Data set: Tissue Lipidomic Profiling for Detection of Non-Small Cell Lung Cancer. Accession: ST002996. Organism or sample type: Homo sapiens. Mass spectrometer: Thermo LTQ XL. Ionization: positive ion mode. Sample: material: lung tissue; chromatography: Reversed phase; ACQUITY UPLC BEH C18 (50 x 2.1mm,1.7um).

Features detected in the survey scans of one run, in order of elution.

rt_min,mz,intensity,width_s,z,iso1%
11.57,894.620,8.9e5,35,-,-
11.57,576.571,7.9e5,9,-,-
11.57,704.581,6.5e5,14,-,-
11.57,354.337,4.7e5,8,-,-
11.61,562.555,2.3e6,18,-,-
11.61,634.584,1.9e6,28,-,-
11.61,604.538,1.5e6,27,-,-
11.61,620.597,1.3e6,21,-,-
11.61,692.523,9.4e5,8,-,-
11.61,866.587,9.0e5,70,-,-
11.61,783.636,8.6e5,20,-,-
11.61,137.046,5.5e5,20,-,-
11.61,389.305,5.4e5,6,-,-
11.63,804.589,7.2e6,20,-,-
11.63,799.603,2.3e6,25,1,44
11.63,892.677,1.5e6,27,1,72
11.63,854.680,1.1e6,9,-,-
11.63,167.013,1.0e6,33,-,-
11.63,502.293,6.7e5,12,-,-
11.65,870.621,6.3e6,50,-,-
11.65,580.566,3.0e6,24,1,38
11.65,779.621,6.1e5,14,-,-
11.65,236.149,5.8e5,26,-,-
11.67,103.112,4.4e6,13,-,-
11.67,868.606,3.1e6,29,-,-
11.67,530.324,1.1e6,22,-,-
11.67,563.559,1.0e6,33,-,-
11.67,172.133,7.5e5,48,-,-
11.67,790.659,6.8e5,12,-,-
11.67,652.602,6.3e5,19,-,-
11.67,172.206,5.8e5,42,-,-
11.69,805.595,3.3e6,27,-,-
11.69,872.626,1.2e6,24,-,-
11.71,834.703,3.2e6,27,1,19
11.71,122.081,2.6e6,40,-,-
11.71,144.982,1.0e6,61,-,-
11.71,146.980,7.1e5,11,-,-
11.71,766.539,6.2e5,13,-,-
11.73,629.550,3.1e6,19,1,41
11.73,802.574,1.9e6,32,1,52
